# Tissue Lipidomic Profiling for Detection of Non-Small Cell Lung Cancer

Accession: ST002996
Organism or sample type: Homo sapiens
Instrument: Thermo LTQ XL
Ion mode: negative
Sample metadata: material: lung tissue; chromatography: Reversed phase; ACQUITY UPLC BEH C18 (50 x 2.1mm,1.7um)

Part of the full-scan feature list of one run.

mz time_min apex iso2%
755.5672 9.95 3.3e4 -
677.5314 9.95 2.8e4 -
133.0127 9.96 3.5e5 -
756.5527 9.96 1.0e5 -
876.6321 9.96 6.4e4 -
201.1120 9.96 5.8e4 -
773.5902 9.96 5.1e4 -
823.5810 9.96 4.7e4 -
101.0227 9.96 3.5e4 -
172.0966 9.96 3.1e4 -
909.5490 9.96 3.1e4 -
155.0699 9.96 2.9e4 -
163.0247 9.96 2.7e4 -
705.5473 9.98 8.8e4 -
194.0095 9.98 5.5e4 -
764.5229 9.98 4.8e4 -
131.0698 9.98 4.8e4 -
1101.2699 9.98 4.4e4 -
208.1530 9.98 4.3e4 -
248.9725 9.98 3.8e4 -
777.6078 9.98 3.2e4 -
774.5651 10.00 3.6e5 -
849.5469 10.00 4.1e4 -
299.2583 10.00 3.2e4 -
671.4657 10.00 3.0e4 -
761.5156 10.02 8.6e4 -
788.6203 10.02 6.3e4 -
845.6311 10.02 4.9e4 -
798.5328 10.02 4.0e4 -
877.6351 10.02 3.3e4 -
194.0193 10.02 3.3e4 -
162.0296 10.02 2.7e4 -
626.5268 10.04 1.4e5 -
638.5626 10.04 6.0e4 -
744.6083 10.04 5.6e4 -
159.0015 10.04 4.7e4 -
116.9269 10.04 4.4e4 -
769.5027 10.04 4.2e4 -
574.4769 10.04 3.5e4 -
157.0140 10.04 2.8e4 -
835.6155 10.06 4.8e5 -
795.6374 10.06 2.0e5 -
704.5442 10.06 2.0e5 -
772.5866 10.06 1.5e5 -
822.5780 10.06 7.2e4 -
899.6855 10.06 5.0e4 -
170.0094 10.06 4.4e4 -
769.6211 10.06 3.9e4 -
213.9162 10.06 3.3e4 -
788.4820 10.08 5.0e4 -
122.0344 10.08 2.9e4 -
197.0091 10.10 3.9e4 -
117.0541 10.10 3.1e4 -
279.2324 10.10 2.8e4 -
652.5431 10.12 1.8e5 -
900.5937 10.12 1.2e5 -
906.6082 10.12 1.0e5 -
1182.2841 10.12 4.4e4 -
846.6344 10.12 3.1e4 -
636.5562 10.14 4.7e5 -
653.5465 10.14 2.3e5 -
730.5605 10.14 1.8e5 -
892.6040 10.14 1.3e5 -
888.6220 10.14 4.6e4 -
109.9980 10.14 3.8e4 -
812.5810 10.14 3.5e4 -
171.0298 10.14 3.1e4 -
176.9608 10.14 3.0e4 -
111.0071 10.16 4.8e4 -
784.5116 10.16 4.3e4 -
849.5481 10.16 4.1e4 -
958.5156 10.18 5.3e4 -
194.0095 10.18 4.0e4 -
817.5713 10.18 3.7e4 -
934.6528 10.20 5.4e4 -
679.5618 10.22 2.4e5 -
792.5794 10.22 6.2e4 -
185.0806 10.22 5.3e4 -
140.0239 10.22 2.9e4 -
1014.7088 10.24 1.3e5 23
729.5625 10.24 9.2e4 -
901.5971 10.24 5.9e4 -
172.0965 10.24 3.2e4 -
767.5755 10.24 2.8e4 -
861.6307 10.25 4.7e4 -
699.4960 10.25 3.2e4 -
193.0142 10.25 3.0e4 -
818.5307 10.25 3.0e4 -
283.1907 10.25 2.6e4 -
893.6085 10.27 5.8e4 -
1105.0721 10.27 5.6e4 -
157.0855 10.27 5.1e4 -
204.9879 10.27 4.8e4 -
115.0020 10.27 3.7e4 -
295.2271 10.27 3.7e4 -
185.1170 10.27 3.0e4 -
164.0339 10.27 2.9e4 -
839.5985 10.27 2.9e4 -
705.5774 10.29 2.2e5 -
890.5880 10.29 1.5e5 -
680.5607 10.29 1.1e5 -
923.6470 10.29 8.3e4 -
777.9572 10.29 2.7e4 -
756.5755 10.31 2.6e5 -
678.5570 10.31 2.2e5 -
860.6282 10.31 1.9e5 -
868.6441 10.31 9.2e4 -
101.0227 10.31 4.7e4 -
862.6062 10.31 4.4e4 -
145.0141 10.31 3.6e4 -
764.4491 10.31 3.6e4 -
163.0386 10.31 3.1e4 -
871.6172 10.31 3.0e4 -
130.0494 10.33 5.4e4 -
173.1169 10.33 4.2e4 -
655.5453 10.33 4.0e4 -
285.2064 10.33 3.2e4 -
671.4654 10.33 2.8e4 -
127.0133 10.35 4.3e4 -
215.1277 10.35 3.6e4 -
909.5491 10.35 2.9e4 -
135.0436 10.35 2.6e4 -
764.5820 10.37 2.1e5 26
884.6363 10.37 1.7e5 -
134.8931 10.37 3.2e4 -
170.0094 10.37 2.8e4 -
155.0346 10.37 2.6e4 -
881.6742 10.39 8.4e4 -
694.5977 10.39 5.6e4 -
163.0246 10.39 4.5e4 -
867.6307 10.39 3.7e4 -
206.0195 10.39 3.4e4 -
460.3294 10.39 2.8e4 -
177.0292 10.39 2.7e4 -
121.0027 10.41 4.2e5 -
311.2222 10.41 3.4e4 -
689.5322 10.41 2.7e4 -
891.5947 10.45 1.3e5 -
1105.5728 10.45 6.1e4 -
758.5815 10.45 5.0e4 -
126.0010 10.45 3.4e4 -
863.6086 10.45 2.8e4 -
865.5780 10.47 4.8e5 -
885.6381 10.47 7.5e4 -
327.2533 10.47 5.1e4 -
695.6013 10.47 4.8e4 -
884.5355 10.47 4.7e4 -
235.9251 10.47 3.9e4 -
177.0180 10.47 3.7e4 -
125.8986 10.47 3.7e4 -
532.9242 10.47 3.6e4 -
117.0541 10.47 3.5e4 -
154.0495 10.47 2.7e4 -
688.5274 10.49 5.2e4 -
112.0024 10.49 4.2e4 -
127.9722 10.49 2.6e4 -
882.6770 10.51 6.3e4 -
767.6048 10.51 6.2e4 -
1026.1615 10.51 5.6e4 -
179.0448 10.51 2.9e4 -
156.0651 10.51 2.8e4 -
755.5685 10.53 3.1e4 -
844.6049 10.53 3.0e4 -
186.0296 10.53 2.7e4 -
677.5442 10.55 4.4e5 -
788.6201 10.55 4.0e4 -
940.6280 10.55 3.7e4 -
799.5484 10.55 3.1e4 -
718.5381 10.57 4.8e5 13
626.5485 10.57 2.0e5 -
757.5790 10.57 1.3e5 -
1027.1594 10.57 4.1e4 -
458.4207 10.57 3.9e4 -
116.9269 10.57 3.7e4 -
288.0718 10.57 2.7e4 -
886.6442 10.57 2.6e4 -
599.5276 10.59 2.2e5 -
820.5827 10.59 1.6e5 -
1025.1605 10.59 4.9e4 -
699.4956 10.59 3.7e4 -
122.0061 10.59 3.7e4 -
170.0094 10.59 3.2e4 -
194.0194 10.59 3.0e4 -
425.0800 10.59 3.0e4 -
707.5844 10.59 2.9e4 -
122.0312 10.59 2.8e4 -
158.9771 10.59 2.7e4 -
381.2791 10.59 2.7e4 -
715.5463 10.60 2.0e5 -
140.0103 10.60 4.8e4 -
782.5687 10.60 2.8e4 -
159.1011 10.62 3.9e4 -
133.0392 10.62 3.8e4 -
846.6266 10.62 2.7e4 -
600.5322 10.64 5.4e4 -
953.2328 10.64 3.6e4 -
123.0184 10.64 2.9e4 -
714.5433 10.66 4.1e5 -
716.5513 10.66 5.4e4 -
313.2379 10.66 5.3e4 -
